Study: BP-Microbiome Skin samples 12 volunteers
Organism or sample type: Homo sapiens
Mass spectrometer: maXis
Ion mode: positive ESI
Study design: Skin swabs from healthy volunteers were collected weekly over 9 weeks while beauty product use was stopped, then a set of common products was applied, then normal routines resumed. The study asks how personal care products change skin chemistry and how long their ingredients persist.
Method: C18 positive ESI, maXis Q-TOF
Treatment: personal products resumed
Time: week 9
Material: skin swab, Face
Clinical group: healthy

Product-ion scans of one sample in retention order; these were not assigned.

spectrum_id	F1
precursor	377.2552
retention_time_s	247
mass & Height \\
143.107 & 100 \\
97.102 & 96 \\
217.145 & 83 \\
313.203 & 71 \\
341.198 & 70 \\
203.177 & 63 \\
107.050 & 58 \\
361.339 & 57 \\
359.245 & 56 \\
108.060 & 55 \\
95.082 & 54 \\
325.202 & 54 \\
109.106 & 53 \\
139.112 & 53 \\
303.684 & 52 \\
205.086 & 51 \\
242.119 & 51 \\
362.220 & 51 \\
375.204 & 51 \\
215.127 & 50 \\
341.148 & 49 \\
99.968 & 48 \\
121.103 & 47 \\
360.270 & 47 \\
125.092 & 46 \\
161.105 & 46 \\
323.183 & 46 \\
343.236 & 46 \\
213.143 & 46 \\
218.126 & 46 \\
230.155 & 46 \\
241.143 & 46 \\
91.055 & 45 \\
227.185 & 44 \\
245.151 & 44 \\
111.079 & 43 \\

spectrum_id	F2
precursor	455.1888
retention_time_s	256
mass & Height \\
455.188 & 100 \\
453.209 & 13 \\
175.113 & 6 \\
165.874 & 6 \\
115.074 & 6 \\
222.111 & 5 \\
307.151 & 5 \\
299.153 & 5 \\
310.186 & 5 \\
237.153 & 5 \\
370.101 & 5 \\
421.255 & 5 \\
429.463 & 5 \\
109.106 & 5 \\
153.085 & 5 \\
184.077 & 5 \\
401.227 & 5 \\
117.090 & 4 \\
124.039 & 4 \\
146.093 & 4 \\
237.177 & 4 \\
417.258 & 4 \\
96.927 & 4 \\
191.104 & 4 \\
360.217 & 4 \\
241.075 & 4 \\
240.159 & 4 \\
346.200 & 4 \\
403.258 & 4 \\
266.196 & 4 \\
301.185 & 4 \\
303.203 & 4 \\
270.131 & 4 \\
306.173 & 4 \\
125.057 & 4 \\
337.073 & 4 \\

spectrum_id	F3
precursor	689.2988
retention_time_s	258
mass & Height \\
689.296 & 100 \\
137.055 & 8 \\
155.110 & 8 \\
365.201 & 8 \\
275.206 & 7 \\
139.109 & 7 \\
276.163 & 7 \\
192.078 & 7 \\
434.212 & 7 \\
218.117 & 7 \\
383.214 & 7 \\
447.145 & 7 \\
469.202 & 7 \\
121.099 & 7 \\
161.062 & 7 \\
165.099 & 7 \\
325.198 & 7 \\
488.142 & 7 \\
152.994 & 6 \\
161.136 & 6 \\
385.139 & 6 \\
455.237 & 6 \\
531.258 & 6 \\
546.128 & 6 \\
359.214 & 6 \\
363.185 & 6 \\
411.056 & 6 \\
252.214 & 6 \\
358.288 & 6 \\
639.926 & 6 \\
141.089 & 6 \\
149.020 & 6 \\
364.205 & 6 \\
102.058 & 6 \\
135.113 & 6 \\
294.181 & 6 \\

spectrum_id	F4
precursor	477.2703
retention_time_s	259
mass & Height \\
459.256 & 100 \\
217.144 & 83 \\
227.125 & 54 \\
133.101 & 53 \\
443.254 & 53 \\
461.292 & 50 \\
444.268 & 47 \\
172.908 & 45 \\
283.161 & 45 \\
301.168 & 45 \\
140.087 & 42 \\
95.898 & 41 \\
213.116 & 41 \\
233.153 & 40 \\
175.116 & 38 \\
202.111 & 38 \\
457.269 & 37 \\
133.124 & 37 \\
292.163 & 37 \\
474.275 & 37 \\
266.046 & 36 \\
159.116 & 35 \\
201.086 & 35 \\
261.111 & 35 \\
299.130 & 35 \\
173.095 & 35 \\
361.210 & 35 \\
223.170 & 34 \\
303.120 & 34 \\
251.129 & 34 \\
251.236 & 34 \\
475.271 & 34 \\
331.194 & 33 \\
151.105 & 32 \\
197.111 & 32 \\
396.239 & 32 \\

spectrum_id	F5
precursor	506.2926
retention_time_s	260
mass & Height \\
469.241 & 100 \\
195.071 & 76 \\
245.136 & 65 \\
227.129 & 64 \\
504.289 & 64 \\
177.093 & 58 \\
375.247 & 52 \\
181.118 & 51 \\
455.749 & 51 \\
283.094 & 50 \\
86.112 & 50 \\
169.102 & 49 \\
163.111 & 48 \\
167.071 & 48 \\
473.315 & 48 \\
230.104 & 47 \\
189.114 & 45 \\
291.148 & 45 \\
171.101 & 44 \\
344.250 & 44 \\
362.186 & 44 \\
487.361 & 44 \\
280.055 & 42 \\
392.032 & 42 \\
123.040 & 41 \\
437.193 & 41 \\
283.153 & 40 \\
487.212 & 40 \\
500.242 & 40 \\
503.262 & 40 \\
118.090 & 39 \\
181.098 & 39 \\
83.052 & 38 \\
147.118 & 38 \\
288.927 & 38 \\
387.194 & 38 \\

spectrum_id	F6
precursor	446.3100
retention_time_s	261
mass & Height \\
185.114 & 100 \\
143.105 & 91 \\
429.247 & 73 \\
203.104 & 68 \\
191.148 & 61 \\
427.222 & 60 \\
205.134 & 59 \\
90.863 & 58 \\
267.205 & 58 \\
443.755 & 57 \\
198.123 & 56 \\
215.183 & 56 \\
223.136 & 56 \\
121.101 & 55 \\
239.141 & 54 \\
314.215 & 53 \\
99.052 & 52 \\
191.110 & 52 \\
365.199 & 52 \\
245.151 & 51 \\
171.096 & 50 \\
101.062 & 48 \\
113.059 & 48 \\
156.101 & 48 \\
236.104 & 48 \\
393.271 & 48 \\
261.140 & 47 \\
396.745 & 47 \\
428.274 & 47 \\
135.079 & 46 \\
153.051 & 46 \\
249.148 & 46 \\
276.212 & 46 \\
426.233 & 46 \\
137.096 & 45 \\
205.072 & 45 \\

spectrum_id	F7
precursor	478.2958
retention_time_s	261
mass & Height \\
443.264 & 100 \\
339.252 & 75 \\
445.278 & 67 \\
205.126 & 66 \\
478.302 & 66 \\
331.024 & 64 \\
113.057 & 64 \\
381.143 & 59 \\
211.119 & 58 \\
285.178 & 57 \\
294.160 & 57 \\
384.129 & 57 \\
225.149 & 54 \\
229.037 & 54 \\
235.127 & 54 \\
362.134 & 53 \\
439.277 & 53 \\
102.070 & 53 \\
259.152 & 53 \\
425.254 & 53 \\
128.079 & 52 \\
233.232 & 52 \\
97.101 & 51 \\
179.076 & 51 \\
207.101 & 51 \\
271.151 & 51 \\
213.132 & 50 \\
274.112 & 50 \\
169.107 & 48 \\
233.153 & 48 \\
238.050 & 48 \\
377.235 & 48 \\
101.059 & 47 \\
116.070 & 47 \\
125.057 & 47 \\
163.118 & 47 \\

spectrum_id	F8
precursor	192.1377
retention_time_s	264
mass & Height \\
192.141 & 100 \\
147.122 & 64 \\
119.047 & 53 \\
135.076 & 50 \\
144.077 & 44 \\
149.953 & 41 \\
174.971 & 40 \\
178.061 & 35 \\
180.922 & 5 \\

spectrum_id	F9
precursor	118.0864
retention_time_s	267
mass & Height \\
118.086 & 100 \\
116.967 & 7 \\
117.965 & 6 \\
118.161 & 1 \\

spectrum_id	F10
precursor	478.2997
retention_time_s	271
mass & Height \\
175.113 & 100 \\
366.180 & 75 \\
475.257 & 74 \\
101.058 & 73 \\
441.243 & 72 \\
432.211 & 71 \\
443.303 & 71 \\
155.107 & 69 \\
121.103 & 66 \\
171.104 & 65 \\
165.091 & 64 \\
235.170 & 64 \\
261.137 & 64 \\
161.097 & 63 \\
183.118 & 63 \\
213.155 & 63 \\
221.125 & 63 \\
377.156 & 63 \\
211.137 & 62 \\
117.103 & 61 \\
183.065 & 60 \\
285.121 & 60 \\
425.253 & 60 \\
148.090 & 59 \\
219.096 & 59 \\
460.297 & 59 \\
137.101 & 58 \\
279.038 & 58 \\
441.334 & 58 \\
223.143 & 57 \\
227.119 & 57 \\
463.150 & 57 \\
463.254 & 57 \\
165.068 & 56 \\
292.122 & 56 \\
441.290 & 56 \\

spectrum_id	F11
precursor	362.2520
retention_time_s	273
mass & Height \\
343.167 & 100 \\
163.082 & 80 \\
309.200 & 80 \\
299.204 & 77 \\
167.069 & 71 \\
121.018 & 66 \\
207.175 & 59 \\
298.187 & 58 \\
130.021 & 56 \\
151.111 & 56 \\
155.109 & 56 \\
345.258 & 55 \\
199.095 & 55 \\
211.128 & 55 \\
107.048 & 54 \\
311.245 & 54 \\
166.094 & 52 \\
168.075 & 52 \\
326.181 & 52 \\
169.126 & 51 \\
187.116 & 51 \\
259.101 & 51 \\
240.135 & 50 \\
346.263 & 50 \\
327.235 & 48 \\
345.140 & 48 \\
141.086 & 47 \\
157.101 & 46 \\
344.188 & 46 \\
167.113 & 45 \\
178.168 & 44 \\
105.033 & 43 \\
149.023 & 43 \\
347.237 & 43 \\
123.045 & 42 \\
328.251 & 42 \\

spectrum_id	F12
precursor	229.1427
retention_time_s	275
mass & Height \\
149.060 & 100 \\
212.129 & 56 \\
175.147 & 52 \\
211.132 & 48 \\
105.039 & 47 \\
211.097 & 39 \\
193.116 & 37 \\
165.040 & 36 \\
180.983 & 36 \\
95.098 & 34 \\
95.084 & 31 \\
173.099 & 24 \\
203.172 & 18 \\
186.070 & 15 \\
79.036 & 5 \\
172.856 & 5 \\

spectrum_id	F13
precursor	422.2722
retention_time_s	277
mass & Height \\
179.106 & 100 \\
147.118 & 96 \\
227.122 & 92 \\
143.105 & 80 \\
388.244 & 78 \\
189.114 & 74 \\
385.219 & 69 \\
174.123 & 56 \\
294.137 & 54 \\
370.231 & 53 \\
406.157 & 52 \\
107.083 & 51 \\
160.128 & 50 \\
319.232 & 50 \\
99.044 & 50 \\
183.134 & 48 \\
197.134 & 46 \\
405.256 & 46 \\
359.222 & 45 \\
389.228 & 45 \\
166.084 & 44 \\
305.207 & 44 \\
99.082 & 43 \\
259.175 & 43 \\
314.211 & 43 \\
369.424 & 43 \\
125.100 & 42 \\
141.089 & 42 \\
227.176 & 42 \\
357.250 & 42 \\
297.179 & 41 \\
163.122 & 40 \\
207.141 & 40 \\
260.008 & 40 \\
295.178 & 40 \\
109.098 & 39 \\

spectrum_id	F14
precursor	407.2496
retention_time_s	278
mass & Height \\
407.251 & 100 \\
371.239 & 57 \\
391.221 & 54 \\
405.222 & 53 \\
161.062 & 49 \\
364.068 & 43 \\
273.158 & 38 \\
277.225 & 38 \\
127.118 & 37 \\
181.080 & 36 \\
193.116 & 36 \\
141.089 & 35 \\
177.166 & 35 \\
389.744 & 35 \\
195.119 & 34 \\
263.165 & 34 \\
175.079 & 34 \\
223.134 & 34 \\
339.043 & 32 \\
173.120 & 32 \\
261.137 & 32 \\
278.215 & 32 \\
286.135 & 32 \\
405.245 & 32 \\
139.049 & 31 \\
267.845 & 31 \\
370.231 & 31 \\
129.052 & 30 \\
234.150 & 29 \\
387.286 & 29 \\
389.238 & 28 \\
159.106 & 28 \\
388.274 & 28 \\
405.188 & 28 \\
271.213 & 27 \\
364.178 & 27 \\

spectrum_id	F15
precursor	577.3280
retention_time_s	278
mass & Height \\
575.334 & 100 \\
485.348 & 98 \\
570.609 & 98 \\
311.132 & 93 \\
113.119 & 86 \\
258.075 & 86 \\
108.093 & 84 \\
401.241 & 82 \\
128.153 & 80 \\
364.218 & 79 \\
575.473 & 78 \\
102.066 & 77 \\
249.145 & 75 \\
545.279 & 75 \\
483.751 & 74 \\
85.062 & 72 \\
208.143 & 72 \\
317.147 & 71 \\
383.101 & 71 \\
401.209 & 70 \\
363.181 & 69 \\
536.328 & 69 \\
341.217 & 68 \\
345.147 & 67 \\
357.085 & 67 \\
494.315 & 67 \\
562.353 & 67 \\
574.336 & 67 \\
153.085 & 66 \\
280.201 & 66 \\
339.274 & 66 \\
123.076 & 64 \\
279.121 & 64 \\
459.304 & 64 \\
192.074 & 63 \\
406.241 & 63 \\

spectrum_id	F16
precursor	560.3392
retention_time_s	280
mass & Height \\
125.057 & 100 \\
217.141 & 94 \\
525.309 & 87 \\
151.109 & 79 \\
166.132 & 75 \\
505.352 & 73 \\
169.089 & 71 \\
527.320 & 69 \\
507.300 & 68 \\
426.259 & 67 \\
541.298 & 67 \\
281.167 & 64 \\
207.104 & 63 \\
277.155 & 61 \\
509.305 & 59 \\
155.106 & 58 \\
137.140 & 57 \\
373.178 & 57 \\
262.115 & 56 \\
171.122 & 56 \\
111.083 & 53 \\
96.091 & 52 \\
214.082 & 52 \\
528.320 & 52 \\
543.446 & 52 \\
121.072 & 51 \\
139.103 & 50 \\
209.153 & 50 \\
251.124 & 50 \\
254.203 & 50 \\
311.206 & 50 \\
365.701 & 50 \\
405.224 & 50 \\
183.102 & 49 \\
153.095 & 48 \\
221.149 & 48 \\

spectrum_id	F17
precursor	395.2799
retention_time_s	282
mass & Height \\
213.132 & 100 \\
147.124 & 79 \\
341.245 & 74 \\
346.219 & 70 \\
359.278 & 68 \\
221.152 & 63 \\
351.179 & 63 \\
297.148 & 62 \\
144.111 & 61 \\
125.080 & 60 \\
193.121 & 60 \\
125.097 & 58 \\
101.056 & 56 \\
201.148 & 56 \\
135.074 & 55 \\
208.146 & 55 \\
283.027 & 55 \\
126.100 & 54 \\
165.022 & 54 \\
241.161 & 54 \\
309.179 & 54 \\
105.074 & 52 \\
121.064 & 52 \\
191.144 & 52 \\
238.112 & 52 \\
127.111 & 51 \\
181.026 & 50 \\
173.130 & 50 \\
217.059 & 50 \\
296.230 & 50 \\
341.107 & 50 \\
375.236 & 50 \\
385.697 & 50 \\
376.212 & 49 \\
167.112 & 48 \\
206.158 & 48 \\

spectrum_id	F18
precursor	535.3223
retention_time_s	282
mass & Height \\
533.319 & 100 \\
535.327 & 90 \\
533.276 & 81 \\
265.097 & 68 \\
517.304 & 54 \\
267.143 & 53 \\
281.184 & 51 \\
116.855 & 49 \\
165.088 & 49 \\
171.122 & 47 \\
97.105 & 47 \\
256.128 & 47 \\
251.130 & 46 \\
107.091 & 45 \\
394.148 & 45 \\
365.203 & 44 \\
374.047 & 44 \\
260.178 & 42 \\
271.718 & 42 \\
439.161 & 42 \\
231.139 & 42 \\
378.234 & 41 \\
179.079 & 40 \\
99.044 & 40 \\
181.126 & 40 \\
251.091 & 38 \\
317.139 & 38 \\
357.209 & 38 \\
498.274 & 38 \\
523.311 & 38 \\
149.139 & 38 \\
159.118 & 38 \\
517.297 & 38 \\
491.737 & 37 \\
220.136 & 37 \\
482.327 & 37 \\

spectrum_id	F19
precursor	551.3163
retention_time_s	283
mass & Height \\
551.317 & 100 \\
549.296 & 76 \\
311.150 & 60 \\
549.375 & 55 \\
89.057 & 54 \\
83.052 & 45 \\
335.188 & 45 \\
548.293 & 45 \\
468.703 & 41 \\
401.727 & 37 \\
325.205 & 36 \\
409.218 & 36 \\
549.166 & 36 \\
127.080 & 36 \\
133.106 & 36 \\
333.114 & 36 \\
207.138 & 34 \\
299.101 & 34 \\
189.112 & 34 \\
193.120 & 34 \\
528.819 & 34 \\
501.332 & 33 \\
129.091 & 33 \\
151.112 & 33 \\
173.060 & 33 \\
301.178 & 33 \\
155.141 & 32 \\
157.076 & 32 \\
299.146 & 32 \\
363.204 & 32 \\
364.156 & 32 \\
519.340 & 32 \\
124.048 & 30 \\
289.173 & 30 \\
293.214 & 30 \\
352.144 & 30 \\

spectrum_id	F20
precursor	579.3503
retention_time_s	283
mass & Height \\
579.345 & 100 \\
99.050 & 54 \\
577.333 & 50 \\
577.340 & 49 \\
541.330 & 47 \\
133.088 & 43 \\
517.280 & 42 \\
205.137 & 41 \\
413.229 & 40 \\
223.116 & 39 \\
400.035 & 39 \\
173.099 & 38 \\
576.333 & 38 \\
323.186 & 37 \\
197.089 & 37 \\
341.237 & 36 \\
327.230 & 35 \\
572.225 & 35 \\
175.084 & 35 \\
175.150 & 34 \\
288.207 & 34 \\
530.160 & 34 \\
559.347 & 34 \\
207.044 & 34 \\
141.063 & 33 \\
199.106 & 33 \\
229.146 & 33 \\
457.274 & 33 \\
322.222 & 32 \\
329.128 & 32 \\
395.148 & 32 \\
414.222 & 32 \\
154.098 & 31 \\
225.116 & 31 \\
234.129 & 31 \\
245.150 & 30 \\

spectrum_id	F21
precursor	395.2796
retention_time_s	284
mass & Height \\
393.224 & 100 \\
149.095 & 91 \\
127.102 & 69 \\
99.048 & 67 \\
295.226 & 65 \\
127.084 & 60 \\
170.060 & 57 \\
321.145 & 57 \\
151.109 & 50 \\
165.027 & 50 \\
393.198 & 50 \\
175.150 & 49 \\
177.063 & 48 \\
363.170 & 48 \\
109.067 & 47 \\
115.074 & 47 \\
145.108 & 47 \\
279.164 & 47 \\
283.101 & 46 \\
155.109 & 44 \\
166.137 & 44 \\
194.161 & 44 \\
377.797 & 44 \\
168.116 & 44 \\
240.162 & 44 \\
359.262 & 44 \\
183.105 & 43 \\
229.092 & 43 \\
340.220 & 43 \\
393.212 & 43 \\
358.220 & 42 \\
378.273 & 42 \\
182.127 & 41 \\
390.118 & 41 \\
208.095 & 40 \\
189.123 & 39 \\

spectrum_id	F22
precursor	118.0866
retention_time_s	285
mass & Height \\
118.086 & 100 \\
99.849 & 2 \\

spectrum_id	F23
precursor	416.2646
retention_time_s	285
mass & Height \\
211.135 & 100 \\
82.080 & 66 \\
382.223 & 63 \\
176.112 & 52 \\
354.142 & 52 \\
397.277 & 52 \\
125.097 & 50 \\
399.241 & 49 \\
363.215 & 46 \\
348.843 & 45 \\
247.100 & 45 \\
396.251 & 45 \\
155.062 & 43 \\
267.192 & 43 \\
121.068 & 42 \\
153.105 & 41 \\
109.102 & 39 \\
111.039 & 39 \\
219.137 & 39 \\
299.218 & 39 \\
333.213 & 39 \\
221.152 & 38 \\
271.132 & 38 \\
217.141 & 37 \\
335.211 & 37 \\
221.115 & 36 \\
373.209 & 36 \\
379.205 & 36 \\
126.113 & 36 \\
171.101 & 36 \\
223.090 & 36 \\
291.175 & 35 \\
128.079 & 34 \\
175.105 & 34 \\
187.075 & 34 \\
245.067 & 34 \\

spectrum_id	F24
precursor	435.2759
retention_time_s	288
mass & Height \\
435.274 & 100 \\
433.247 & 54 \\
227.126 & 47 \\
245.142 & 44 \\
399.239 & 40 \\
133.103 & 34 \\
274.053 & 30 \\
401.272 & 30 \\
318.174 & 29 \\
337.197 & 29 \\
341.195 & 29 \\
157.101 & 27 \\
383.222 & 26 \\
135.079 & 25 \\
403.214 & 25 \\
90.083 & 25 \\
189.114 & 25 \\
213.111 & 25 \\
378.338 & 25 \\
215.174 & 25 \\
125.095 & 24 \\
233.147 & 24 \\
287.157 & 23 \\
419.278 & 23 \\
400.229 & 23 \\
161.100 & 22 \\
161.128 & 22 \\
167.102 & 22 \\
228.123 & 22 \\
407.135 & 22 \\
99.040 & 21 \\
229.143 & 21 \\
120.088 & 21 \\
417.265 & 21 \\
189.095 & 20 \\
192.114 & 20 \\

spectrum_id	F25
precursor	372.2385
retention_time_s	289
mass & Height \\
167.107 & 100 \\
149.095 & 84 \\
335.233 & 82 \\
337.241 & 62 \\
355.208 & 62 \\
203.104 & 55 \\
197.114 & 54 \\
85.031 & 53 \\
201.159 & 53 \\
199.095 & 52 \\
141.053 & 51 \\
110.974 & 49 \\
163.074 & 49 \\
318.071 & 49 \\
370.189 & 49 \\
153.125 & 47 \\
172.101 & 47 \\
313.141 & 47 \\
325.176 & 47 \\
209.097 & 45 \\
265.152 & 44 \\
214.131 & 42 \\
245.182 & 42 \\
209.151 & 42 \\
255.193 & 42 \\
183.137 & 40 \\
279.174 & 40 \\
321.206 & 40 \\
344.217 & 40 \\
239.168 & 38 \\
295.225 & 38 \\
219.134 & 37 \\
337.201 & 37 \\
355.237 & 37 \\
189.112 & 36 \\
237.186 & 36 \\

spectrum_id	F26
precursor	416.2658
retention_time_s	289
mass & Height \\
336.223 & 100 \\
211.133 & 95 \\
209.114 & 95 \\
245.142 & 86 \\
361.236 & 81 \\
383.239 & 80 \\
399.232 & 79 \\
400.246 & 77 \\
379.252 & 73 \\
276.150 & 69 \\
232.128 & 68 \\
171.070 & 65 \\
317.220 & 65 \\
344.206 & 65 \\
380.255 & 64 \\
294.188 & 63 \\
150.104 & 62 \\
93.077 & 61 \\
213.140 & 60 \\
227.128 & 59 \\
123.115 & 57 \\
155.104 & 57 \\
189.116 & 57 \\
293.179 & 55 \\
171.104 & 55 \\
191.143 & 54 \\
229.145 & 53 \\
341.261 & 53 \\
235.207 & 52 \\
405.725 & 52 \\
181.128 & 51 \\
214.114 & 51 \\
177.126 & 50 \\
215.089 & 50 \\
221.110 & 50 \\
118.085 & 49 \\

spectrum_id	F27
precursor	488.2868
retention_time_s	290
mass & Height \\
245.138 & 100 \\
227.125 & 97 \\
453.249 & 91 \\
293.217 & 71 \\
111.044 & 57 \\
471.266 & 49 \\
169.115 & 44 \\
469.284 & 42 \\
397.269 & 41 \\
453.332 & 41 \\
209.120 & 38 \\
214.169 & 37 \\
227.166 & 37 \\
283.168 & 37 \\
309.168 & 37 \\
361.267 & 37 \\
296.213 & 36 \\
436.328 & 36 \\
221.161 & 35 \\
433.313 & 35 \\
455.333 & 35 \\
219.137 & 35 \\
127.111 & 34 \\
213.103 & 34 \\
292.108 & 34 \\
230.158 & 33 \\
124.046 & 32 \\
206.115 & 32 \\
382.126 & 32 \\
107.084 & 32 \\
177.092 & 32 \\
213.004 & 32 \\
246.138 & 32 \\
471.231 & 32 \\
473.292 & 32 \\
125.097 & 31 \\

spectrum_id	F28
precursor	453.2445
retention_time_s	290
mass & Height \\
453.246 & 100 \\
105.072 & 63 \\
399.236 & 46 \\
313.264 & 39 \\
111.117 & 37 \\
437.251 & 37 \\
210.117 & 36 \\
195.063 & 35 \\
211.095 & 35 \\
143.065 & 34 \\
177.166 & 34 \\
339.044 & 34 \\
409.300 & 34 \\
127.075 & 33 \\
171.109 & 33 \\
193.116 & 33 \\
194.150 & 33 \\
419.273 & 33 \\
137.124 & 32 \\
245.145 & 32 \\
273.093 & 31 \\
289.184 & 31 \\
341.247 & 31 \\
361.237 & 31 \\
439.236 & 31 \\
135.113 & 30 \\
181.128 & 29 \\
153.095 & 29 \\
217.074 & 29 \\
362.231 & 29 \\
434.222 & 29 \\
260.155 & 28 \\
119.090 & 28 \\
433.203 & 28 \\
209.116 & 27 \\
123.043 & 27 \\

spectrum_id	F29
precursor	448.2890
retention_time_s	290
mass & Height \\
227.129 & 100 \\
413.254 & 84 \\
129.089 & 58 \\
448.291 & 57 \\
231.121 & 56 \\
245.136 & 54 \\
431.270 & 53 \\
171.106 & 48 \\
243.159 & 45 \\
166.127 & 43 \\
287.206 & 39 \\
173.083 & 39 \\
275.212 & 39 \\
127.071 & 38 \\
433.282 & 38 \\
193.124 & 37 \\
113.060 & 36 \\
187.165 & 36 \\
315.241 & 35 \\
269.243 & 34 \\
416.235 & 34 \\
179.100 & 34 \\
225.110 & 33 \\
161.093 & 33 \\
213.114 & 33 \\
239.174 & 33 \\
261.147 & 33 \\
143.110 & 32 \\
173.133 & 32 \\
253.181 & 32 \\
113.096 & 32 \\
209.154 & 32 \\
220.130 & 32 \\
245.179 & 32 \\
267.198 & 32 \\
121.066 & 31 \\

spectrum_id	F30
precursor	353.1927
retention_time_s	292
mass & Height \\
353.193 & 100 \\
99.042 & 29 \\
107.090 & 26 \\
135.121 & 25 \\
127.100 & 24 \\
167.105 & 23 \\
109.063 & 21 \\
129.075 & 21 \\
196.097 & 21 \\
245.120 & 21 \\
336.125 & 21 \\
154.093 & 20 \\
177.058 & 20 \\
189.106 & 20 \\
295.745 & 20 \\
335.225 & 20 \\
195.121 & 20 \\
155.107 & 19 \\
333.209 & 19 \\
345.195 & 19 \\
139.112 & 19 \\
347.181 & 19 \\
181.104 & 18 \\
192.103 & 18 \\
245.064 & 18 \\
257.175 & 18 \\
97.101 & 17 \\
317.239 & 16 \\
153.090 & 16 \\
183.100 & 16 \\
205.123 & 16 \\
351.227 & 16 \\
139.075 & 16 \\
163.110 & 15 \\
319.232 & 15 \\
167.141 & 15 \\

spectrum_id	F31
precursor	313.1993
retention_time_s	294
mass & Height \\
279.194 & 100 \\
281.160 & 57 \\
252.228 & 52 \\
297.234 & 47 \\
311.315 & 47 \\
113.093 & 46 \\
270.294 & 42 \\
278.188 & 41 \\
131.088 & 40 \\
264.153 & 40 \\
109.104 & 39 \\
261.086 & 39 \\
123.111 & 34 \\
165.119 & 33 \\
295.225 & 33 \\
147.095 & 33 \\
247.094 & 31 \\
295.199 & 31 \\
121.929 & 31 \\
145.103 & 31 \\
209.068 & 30 \\
175.113 & 27 \\
250.188 & 26 \\
311.195 & 24 \\
155.101 & 23 \\
297.148 & 22 \\
202.102 & 22 \\
119.095 & 17 \\
97.101 & 12 \\
219.176 & 10 \\
197.153 & 9 \\

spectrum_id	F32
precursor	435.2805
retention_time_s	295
mass & Height \\
435.275 & 100 \\
124.052 & 64 \\
229.121 & 62 \\
105.072 & 60 \\
155.136 & 60 \\
193.160 & 54 \\
197.134 & 52 \\
397.245 & 51 \\
121.101 & 50 \\
180.109 & 50 \\
211.128 & 50 \\
219.096 & 50 \\
297.090 & 50 \\
123.078 & 49 \\
249.145 & 49 \\
419.245 & 47 \\
144.077 & 46 \\
415.238 & 46 \\
131.086 & 45 \\
195.135 & 45 \\
303.175 & 45 \\
400.265 & 45 \\
100.974 & 44 \\
246.151 & 44 \\
287.199 & 44 \\
406.085 & 44 \\
183.102 & 43 \\
417.264 & 43 \\
383.229 & 42 \\
399.232 & 41 \\
109.103 & 40 \\
209.147 & 40 \\
232.156 & 40 \\
313.187 & 40 \\
240.088 & 39 \\
433.258 & 39 \\

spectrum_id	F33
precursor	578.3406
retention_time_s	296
mass & Height \\
463.279 & 100 \\
123.042 & 92 \\
461.247 & 82 \\
559.342 & 80 \\
379.209 & 79 \\
89.061 & 71 \\
383.222 & 65 \\
143.106 & 63 \\
191.123 & 63 \\
191.071 & 62 \\
543.318 & 61 \\
144.111 & 60 \\
429.251 & 60 \\
201.168 & 60 \\
204.107 & 60 \\
279.127 & 60 \\
364.220 & 60 \\
155.100 & 59 \\
156.046 & 59 \\
187.099 & 59 \\
369.216 & 59 \\
161.093 & 58 \\
465.240 & 58 \\
181.021 & 57 \\
455.210 & 56 \\
230.158 & 55 \\
297.223 & 54 \\
374.217 & 54 \\
171.122 & 53 \\
265.832 & 53 \\
363.208 & 53 \\
533.244 & 53 \\
415.231 & 53 \\
181.106 & 52 \\
261.099 & 52 \\
541.301 & 51 \\

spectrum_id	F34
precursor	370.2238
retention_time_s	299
mass & Height \\
187.134 & 100 \\
149.061 & 81 \\
353.193 & 77 \\
211.105 & 50 \\
350.330 & 45 \\
150.062 & 41 \\
271.151 & 36 \\
355.205 & 35 \\
125.097 & 34 \\
212.094 & 34 \\
137.059 & 33 \\
125.135 & 31 \\
141.087 & 31 \\
219.140 & 31 \\
189.065 & 30 \\
241.189 & 30 \\
289.197 & 30 \\
319.278 & 30 \\
310.305 & 28 \\
214.102 & 27 \\
349.920 & 27 \\
227.122 & 27 \\
238.189 & 26 \\
193.124 & 26 \\
225.155 & 26 \\
307.197 & 26 \\
307.723 & 26 \\
149.098 & 25 \\
155.104 & 24 \\
168.111 & 24 \\
149.137 & 23 \\
163.112 & 23 \\
239.162 & 23 \\
211.024 & 22 \\
278.218 & 22 \\
167.110 & 22 \\

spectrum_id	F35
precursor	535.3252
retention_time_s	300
mass & Height \\
535.326 & 100 \\
184.074 & 55 \\
294.210 & 55 \\
338.213 & 50 \\
355.213 & 48 \\
95.052 & 45 \\
533.301 & 45 \\
127.955 & 44 \\
490.279 & 44 \\
335.181 & 43 \\
312.168 & 43 \\
385.842 & 43 \\
407.200 & 42 \\
437.292 & 41 \\
329.180 & 40 \\
121.110 & 40 \\
159.118 & 39 \\
303.130 & 39 \\
207.107 & 39 \\
81.055 & 38 \\
520.335 & 38 \\
139.075 & 38 \\
189.125 & 38 \\
297.165 & 38 \\
253.139 & 37 \\
431.327 & 36 \\
163.115 & 35 \\
177.124 & 34 \\
277.099 & 34 \\
317.182 & 34 \\
147.120 & 34 \\
161.128 & 34 \\
165.124 & 34 \\
284.199 & 34 \\
143.072 & 33 \\
345.184 & 33 \\

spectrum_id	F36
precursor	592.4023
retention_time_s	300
mass & Height \\
227.128 & 100 \\
539.282 & 95 \\
141.093 & 75 \\
399.239 & 67 \\
539.357 & 67 \\
557.297 & 65 \\
387.200 & 62 \\
183.102 & 54 \\
314.878 & 50 \\
291.158 & 48 \\
415.228 & 45 \\
419.233 & 45 \\
386.244 & 44 \\
275.192 & 42 \\
225.077 & 41 \\
226.118 & 41 \\
243.171 & 41 \\
377.243 & 41 \\
523.033 & 41 \\
173.089 & 39 \\
257.080 & 39 \\
111.079 & 39 \\
351.215 & 39 \\
175.105 & 38 \\
321.120 & 38 \\
535.302 & 38 \\
575.268 & 38 \\
589.323 & 38 \\
153.090 & 37 \\
155.067 & 37 \\
329.132 & 37 \\
523.825 & 37 \\
575.356 & 37 \\
206.121 & 36 \\
231.123 & 36 \\
245.136 & 36 \\

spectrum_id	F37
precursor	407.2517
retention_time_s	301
mass & Height \\
407.252 & 100 \\
390.246 & 41 \\
101.058 & 32 \\
122.038 & 28 \\
355.222 & 26 \\
121.038 & 25 \\
389.237 & 25 \\
391.162 & 24 \\
97.028 & 22 \\
93.042 & 21 \\
288.916 & 20 \\
166.130 & 19 \\
253.161 & 19 \\
139.053 & 19 \\
325.201 & 18 \\
112.087 & 18 \\
115.040 & 18 \\
371.237 & 18 \\
203.138 & 17 \\
183.139 & 16 \\
327.165 & 16 \\
373.234 & 16 \\
391.251 & 16 \\
111.044 & 16 \\
163.105 & 15 \\
225.119 & 15 \\
243.085 & 14 \\
405.260 & 14 \\
273.211 & 13 \\
394.839 & 13 \\
143.108 & 13 \\
303.199 & 13 \\
346.270 & 13 \\
365.230 & 13 \\
383.261 & 13 \\
159.121 & 13 \\

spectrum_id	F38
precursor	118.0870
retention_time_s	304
mass & Height \\
118.085 & 100 \\
111.595 & 17 \\

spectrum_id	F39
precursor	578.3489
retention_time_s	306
mass & Height \\
227.129 & 100 \\
543.316 & 61 \\
251.154 & 51 \\
205.094 & 50 \\
373.215 & 49 \\
250.162 & 49 \\
575.304 & 49 \\
228.135 & 46 \\
541.351 & 45 \\
121.040 & 45 \\
454.196 & 44 \\
167.104 & 43 \\
265.139 & 43 \\
543.331 & 43 \\
525.302 & 43 \\
513.245 & 41 \\
168.160 & 41 \\
294.904 & 41 \\
342.235 & 41 \\
387.244 & 41 \\
415.228 & 40 \\
196.169 & 38 \\
231.125 & 38 \\
336.329 & 38 \\
519.311 & 38 \\
578.348 & 38 \\
173.080 & 37 \\
401.212 & 37 \\
464.220 & 37 \\
152.069 & 36 \\
153.089 & 36 \\
259.127 & 36 \\
127.075 & 35 \\
365.180 & 35 \\
255.177 & 35 \\
331.288 & 35 \\

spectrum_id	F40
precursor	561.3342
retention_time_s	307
mass & Height \\
543.322 & 100 \\
559.328 & 75 \\
561.336 & 69 \\
227.127 & 62 \\
526.343 & 61 \\
125.095 & 55 \\
213.113 & 54 \\
401.206 & 53 \\
179.068 & 51 \\
217.147 & 49 \\
184.104 & 47 \\
555.318 & 47 \\
219.128 & 45 \\
188.120 & 43 \\
402.181 & 43 \\
93.033 & 43 \\
189.114 & 43 \\
493.356 & 43 \\
161.095 & 42 \\
76.984 & 41 \\
169.125 & 41 \\
171.097 & 41 \\
173.141 & 41 \\
175.100 & 41 \\
231.121 & 41 \\
478.275 & 41 \\
501.211 & 41 \\
118.084 & 40 \\
286.172 & 40 \\
101.061 & 39 \\
199.106 & 39 \\
96.054 & 39 \\
271.141 & 39 \\
380.223 & 39 \\
503.301 & 38 \\
149.137 & 37 \\
